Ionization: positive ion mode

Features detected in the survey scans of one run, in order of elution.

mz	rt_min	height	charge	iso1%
554.555	15.25	5.7e1	-	-
506.253	15.25	4.8e1	-	-
468.457	15.25	4.3e1	1	31
539.187	15.25	4.2e1	3	100
480.450	15.25	4.1e1	-	-
650.666	15.25	3.6e1	-	-
670.624	15.25	2.4e1	-	-
675.657	15.25	2.1e1	-	-
167.985	15.25	1.8e1	-	-
540.190	15.25	1.4e1	-	-
243.887	15.26	6.4e1	-	-
594.601	15.26	5.7e1	-	-
498.497	15.26	5.0e1	-	-
614.556	15.26	3.5e1	1	56
662.643	15.26	3.2e1	-	-
664.662	15.26	3.1e1	-	-
597.614	15.26	2.7e1	-	-
689.676	15.26	1.2e1	-	-
138.977	15.26	4.6e1	-	-
523.500	15.26	3.9e1	-	-
565.542	15.26	3.9e1	-	-
137.966	15.26	2.9e1	-	-
270.093	15.26	1.2e1	-	-
494.471	15.27	5.3e1	-	-
612.540	15.27	2.4e1	-	-
514.526	15.27	2.2e1	-	-
691.682	15.27	1.5e1	-	-
109.517	15.27	1.5e1	-	-
101.071	15.28	7.1e1	-	-
618.591	15.28	5.3e1	-	-
551.535	15.28	4.8e1	-	-
646.620	15.28	4.7e1	-	-
101.508	15.28	4.3e1	-	-
527.239	15.28	4.3e1	-	-
453.792	15.28	3.5e1	-	-
313.270	15.28	3.4e1	-	-
125.968	15.28	1.5e1	-	-
438.414	15.28	1.2e1	-	-
554.563	15.29	6.4e1	-	-
532.479	15.29	5.1e1	-	-
484.484	15.29	4.8e1	-	-
567.575	15.29	3.7e1	-	-
600.554	15.29	3.5e1	-	-
440.431	15.29	1.2e1	-	-
105.953	15.29	1.1e1	-	-
590.568	15.30	6.1e1	-	-
602.561	15.30	5.9e1	1	42
617.594	15.30	2.8e1	-	-
668.624	15.30	2.5e1	-	-
519.467	15.30	2.0e1	-	-
244.889	15.30	1.6e1	-	-
102.510	15.30	1.3e1	-	-
586.538	15.31	4.1e1	-	-
509.493	15.31	3.4e1	-	-
677.673	15.31	2.0e1	-	-
700.678	15.31	1.9e1	-	-
490.432	15.31	1.9e1	-	-
452.416	15.31	1.7e1	-	-
630.601	15.31	4.4e1	-	-
506.249	15.31	3.9e1	-	-
635.639	15.31	3.2e1	-	-
156.992	15.31	2.9e1	-	-
607.168	15.31	1.2e1	-	-
154.997	15.31	1.1e1	-	-
636.641	15.32	6.6e1	-	-
520.485	15.32	6.2e1	1	50
496.485	15.32	6.1e1	1	43
632.602	15.32	4.9e1	-	-
241.881	15.32	2.4e1	-	-
541.186	15.32	1.9e1	-	-
561.134	15.32	1.7e1	-	-
448.252	15.32	1.6e1	-	-
496.492	15.33	6.3e1	-	-
568.578	15.33	5.1e1	-	-
674.655	15.33	3.5e1	-	-
607.607	15.33	3.5e1	-	-
645.599	15.33	2.6e1	-	-
103.957	15.33	2.5e1	-	-
706.719	15.33	1.8e1	-	-
712.685	15.33	1.4e1	-	-
664.669	15.34	3.1e1	-	-
284.912	15.34	2.7e1	-	-
369.297	15.34	2.5e1	-	-
183.966	15.34	1.9e1	-	-
494.814	15.34	1.9e1	-	-
502.417	15.34	1.6e1	-	-
338.343	15.34	1.1e1	-	-
165.990	15.35	5.1e1	-	-
638.658	15.35	4.6e1	-	-
644.609	15.35	4.0e1	-	-
530.477	15.35	2.5e1	-	-
483.467	15.35	2.2e1	-	-
686.638	15.35	2.0e1	-	-
546.502	15.36	5.8e1	-	-
572.525	15.36	3.9e1	-	-
136.026	15.36	1.4e1	-	-
493.456	15.36	1.4e1	-	-
732.726	15.36	1.3e1	-	-
512.509	15.37	5.8e1	-	-
427.303	15.37	5.7e1	-	-
600.546	15.37	4.7e1	-	-
665.666	15.37	2.4e1	-	-
573.505	15.37	2.3e1	-	-
529.245	15.37	2.3e1	-	-
612.522	15.37	2.3e1	-	-
529.549	15.37	1.8e1	-	-
634.628	15.37	6.2e1	-	-
506.467	15.37	5.2e1	-	-
518.467	15.37	4.1e1	-	-
609.614	15.37	3.6e1	-	-
607.592	15.37	3.6e1	-	-
595.587	15.37	3.5e1	-	-
480.450	15.37	3.5e1	-	-
587.521	15.37	3.0e1	-	-
631.607	15.37	2.7e1	-	-
645.612	15.37	2.7e1	-	-
478.435	15.37	2.4e1	1	46
508.272	15.37	2.2e1	-	-
113.517	15.37	1.9e1	-	-
178.992	15.37	1.5e1	-	-
188.970	15.37	1.3e1	-	-
494.473	15.38	5.1e1	1	40
565.545	15.38	4.8e1	-	-
558.505	15.38	3.4e1	-	-
313.901	15.38	2.4e1	-	-
610.620	15.39	6.0e1	-	-
579.574	15.39	4.3e1	-	-
614.565	15.39	3.8e1	-	-
605.582	15.39	3.6e1	-	-
325.273	15.39	3.1e1	-	-
588.550	15.40	6.3e1	-	-
563.536	15.40	4.5e1	-	-
635.625	15.40	4.2e1	-	-
241.885	15.40	2.6e1	-	-
685.624	15.40	1.8e1	-	-
526.531	15.41	7.0e1	-	-
648.643	15.41	5.8e1	-	-
100.960	15.41	3.7e1	-	-
306.889	15.41	1.8e1	-	-
698.645	15.41	1.7e1	-	-
532.486	15.42	6.7e1	-	-
672.648	15.42	3.6e1	-	-
113.967	15.42	3.5e1	-	-
692.698	15.42	2.6e1	-	-
530.470	15.42	2.3e1	-	-
691.679	15.42	1.7e1	-	-
657.605	15.42	1.5e1	-	-
686.651	15.42	3.5e1	-	-
591.561	15.42	3.5e1	-	-
589.559	15.42	3.4e1	-	-
109.523	15.42	1.2e1	-	-
650.657	15.43	5.3e1	-	-
676.663	15.43	3.4e1	-	-
514.529	15.43	2.6e1	-	-
102.090	15.43	1.5e1	-	-
579.563	15.44	4.1e1	-	-
621.617	15.44	4.0e1	-	-
468.452	15.44	2.8e1	-	-
533.488	15.44	2.6e1	-	-
479.436	15.44	1.6e1	-	-
399.302	15.44	1.4e1	-	-
506.474	15.45	5.0e1	-	-
523.498	15.45	4.1e1	-	-
597.623	15.45	2.5e1	-	-
545.497	15.45	2.2e1	-	-
458.463	15.45	1.3e1	-	-
638.659	15.46	5.3e1	-	-
662.664	15.46	4.5e1	-	-
243.887	15.46	4.5e1	-	-
518.464	15.46	4.2e1	-	-
617.586	15.46	3.1e1	-	-
570.491	15.46	2.8e1	-	-
684.658	15.46	2.4e1	-	-
629.578	15.46	1.8e1	-	-
551.532	15.47	5.0e1	-	-
572.513	15.47	4.4e1	-	-
614.564	15.47	4.1e1	-	-
541.545	15.47	3.5e1	-	-
656.606	15.47	3.1e1	-	-
519.460	15.47	1.8e1	-	-
355.279	15.47	1.3e1	-	-
596.615	15.48	6.2e1	-	-
602.565	15.48	6.0e1	-	-
595.606	15.48	3.9e1	-	-
635.648	15.48	2.8e1	-	-
513.514	15.48	2.8e1	-	-
603.576	15.48	2.7e1	-	-
671.633	15.48	2.2e1	-	-
692.684	15.48	2.1e1	-	-
557.579	15.48	1.1e1	-	-
471.479	15.48	1.1e1	-	-
618.597	15.48	7.1e1	-	-
690.687	15.48	3.4e1	-	-
649.636	15.48	3.3e1	-	-
631.591	15.48	2.4e1	-	-
101.965	15.48	1.8e1	-	-
539.190	15.48	1.7e1	-	-
178.993	15.48	1.6e1	-	-
301.135	15.48	1.3e1	-	-
520.489	15.49	6.5e1	-	-
506.470	15.49	5.3e1	-	-
549.520	15.49	5.0e1	-	-
644.607	15.49	4.4e1	-	-
555.570	15.49	3.8e1	-	-
589.555	15.49	3.5e1	-	-
483.478	15.49	1.7e1	-	-
384.303	15.49	1.3e1	-	-
537.512	15.50	5.4e1	-	-
660.640	15.50	4.7e1	-	-
628.588	15.50	4.2e1	-	-
597.615	15.50	3.0e1	-	-
587.530	15.50	2.7e1	-	-
117.958	15.50	1.7e1	-	-
609.613	15.51	4.3e1	-	-
663.664	15.51	3.3e1	-	-
615.558	15.51	2.2e1	-	-
632.617	15.52	6.2e1	-	-
551.538	15.52	5.0e1	-	-
619.603	15.52	4.1e1	-	-
568.574	15.53	6.6e1	-	-
546.499	15.53	6.5e1	-	-
535.499	15.53	3.2e1	-	-
569.588	15.53	3.1e1	-	-
464.423	15.53	1.5e1	-	-
624.629	15.53	5.9e1	-	-
626.588	15.53	3.8e1	-	-
313.909	15.53	2.2e1	-	-
450.405	15.53	1.9e1	-	-
561.521	15.54	3.9e1	-	-
575.532	15.54	3.9e1	-	-
383.286	15.54	2.7e1	-	-
691.708	15.54	1.6e1	-	-
167.989	15.54	1.6e1	-	-
646.622	15.55	5.9e1	-	-
642.599	15.55	4.4e1	-	-
581.585	15.55	4.3e1	-	-
661.637	15.55	3.3e1	-	-
509.492	15.55	3.1e1	-	-
625.652	15.55	2.7e1	-	-
529.247	15.55	2.6e1	-	-
639.661	15.55	2.5e1	-	-
487.356	15.55	2.0e1	-	-
493.468	15.55	1.7e1	-	-
163.988	15.55	1.4e1	-	-
622.615	15.56	6.9e1	-	-
115.965	15.56	5.0e1	-	-
586.523	15.56	4.3e1	-	-
559.496	15.56	2.1e1	-	-
687.671	15.56	2.0e1	-	-
689.679	15.56	1.9e1	-	-
442.441	15.56	1.5e1	-	-
730.716	15.56	1.4e1	-	-
496.489	15.57	6.0e1	-	-
565.556	15.57	5.8e1	-	-
600.547	15.57	5.3e1	-	-
649.639	15.57	3.8e1	-	-
146.982	15.57	3.8e1	-	-
480.456	15.57	3.7e1	-	-
547.501	15.57	3.2e1	-	-
544.481	15.57	3.2e1	-	-
514.526	15.57	3.1e1	-	-
158.965	15.57	2.6e1	-	-
516.450	15.57	2.4e1	-	-
628.573	15.58	3.8e1	-	-
609.627	15.58	3.6e1	-	-
497.481	15.58	2.4e1	-	-
413.259	15.58	2.1e1	-	-
714.692	15.58	2.0e1	2	58
109.518	15.58	1.3e1	-	-
616.578	15.58	6.6e1	-	-
638.647	15.58	5.7e1	-	-
650.648	15.58	5.2e1	-	-
672.632	15.58	3.3e1	-	-
101.009	15.58	3.0e1	-	-
530.471	15.58	2.7e1	-	-
355.281	15.58	1.7e1	-	-
339.248	15.58	1.2e1	-	-
539.539	15.59	5.4e1	-	-
597.600	15.59	3.7e1	-	-
513.521	15.59	3.0e1	-	-
533.483	15.59	2.8e1	-	-
100.960	15.59	2.3e1	-	-
602.559	15.60	6.9e1	-	-
671.639	15.60	1.8e1	-	-
306.898	15.60	1.6e1	-	-
742.700	15.60	1.4e1	-	-
508.270	15.60	1.4e1	-	-
581.571	15.61	5.4e1	-	-
541.552	15.61	4.4e1	-	-
505.259	15.61	4.2e1	-	-
114.015	15.61	2.2e1	-	-
469.465	15.61	1.5e1	-	-
496.481	15.62	5.9e1	-	-
542.560	15.62	4.4e1	-	-
506.471	15.62	4.3e1	-	-
702.672	15.62	2.8e1	-	-
630.593	15.63	5.8e1	-	-
186.980	15.63	5.1e1	-	-
558.501	15.63	4.0e1	-	-
677.677	15.63	3.1e1	-	-
658.627	15.64	5.0e1	-	-
519.469	15.64	2.2e1	-	-
703.689	15.64	2.0e1	-	-
478.440	15.64	1.8e1	-	-
284.909	15.64	1.8e1	-	-
167.989	15.64	1.7e1	-	-
479.430	15.64	1.4e1	-	-
113.521	15.64	1.2e1	-	-
652.665	15.64	5.0e1	-	-
614.563	15.64	4.8e1	-	-
631.605	15.64	3.1e1	-	-
383.275	15.64	3.1e1	-	-
456.455	15.64	3.0e1	-	-
470.471	15.64	2.6e1	-	-
483.477	15.64	1.8e1	-	-
452.416	15.64	1.5e1	-	-
186.150	15.64	1.4e1	-	-
512.514	15.65	7.0e1	-	-
660.646	15.65	5.6e1	-	-
494.471	15.65	5.1e1	-	-
549.518	15.65	4.8e1	-	-
505.245	15.65	3.4e1	-	-
103.960	15.65	2.4e1	-	-
724.681	15.65	1.9e1	-	-
493.449	15.65	1.7e1	-	-
571.615	15.65	1.5e1	-	-
442.447	15.65	1.2e1	-	-
609.610	15.66	5.0e1	-	-
523.501	15.66	4.9e1	-	-
647.636	15.66	3.6e1	-	-
602.566	15.67	7.0e1	-	-
662.648	15.67	6.1e1	-	-
630.585	15.67	5.6e1	-	-
539.533	15.67	5.5e1	-	-
535.503	15.67	3.5e1	-	-
617.414	15.67	1.2e1	-	-
430.913	15.67	1.1e1	-	-
616.575	15.68	6.3e1	-	-
676.673	15.68	5.3e1	-	-
656.622	15.68	4.1e1	-	-
688.675	15.68	3.8e1	-	-
642.596	15.68	3.7e1	-	-
511.505	15.68	3.3e1	-	-
659.617	15.68	2.2e1	-	-
726.686	15.68	2.0e1	-	-
605.589	15.69	5.0e1	-	-
575.520	15.69	3.6e1	-	-
518.478	15.69	3.5e1	-	-
680.716	15.69	2.6e1	-	-
545.484	15.69	1.8e1	-	-
188.978	15.69	1.7e1	-	-
610.624	15.69	7.1e1	-	-
142.991	15.69	4.0e1	-	-
637.642	15.69	3.2e1	-	-
570.603	15.69	3.2e1	-	-
509.476	15.69	3.1e1	-	-
138.976	15.69	3.0e1	-	-
520.486	15.70	6.5e1	-	-
482.469	15.70	4.9e1	-	-
586.532	15.70	4.9e1	1	50
621.609	15.70	4.7e1	-	-
543.553	15.70	1.6e1	-	-
710.669	15.70	1.5e1	-	-
117.961	15.70	1.4e1	-	-
630.593	15.71	7.1e1	-	-
596.597	15.71	6.7e1	-	-
664.662	15.71	5.4e1	-	-
498.494	15.71	5.3e1	-	-
555.560	15.71	4.9e1	-	-
684.635	15.71	2.7e1	-	-
147.955	15.71	1.2e1	-	-
624.645	15.72	7.0e1	-	-
567.567	15.72	5.8e1	-	-
558.502	15.72	3.6e1	-	-
651.650	15.72	3.3e1	-	-
529.562	15.72	2.5e1	-	-
643.593	15.72	2.4e1	-	-
551.535	15.73	5.5e1	-	-
637.626	15.73	4.1e1	-	-
480.453	15.73	3.7e1	-	-
663.658	15.73	3.5e1	-	-
698.652	15.73	2.4e1	-	-
529.247	15.73	1.9e1	-	-
452.420	15.73	1.7e1	-	-
695.725	15.73	1.2e1	-	-
623.624	15.74	5.2e1	-	-
600.544	15.74	5.0e1	-	-
527.526	15.74	3.3e1	-	-
313.260	15.74	3.1e1	-	-
597.620	15.74	2.8e1	-	-
495.475	15.74	2.4e1	-	-
183.968	15.74	1.8e1	-	-
129.991	15.74	1.5e1	-	-
553.550	15.75	6.5e1	-	-
572.526	15.75	4.8e1	-	-
672.633	15.75	4.7e1	-	-
413.280	15.75	3.8e1	-	-
226.951	15.75	3.7e1	-	-
243.889	15.75	3.4e1	-	-
612.646	15.75	2.6e1	-	-
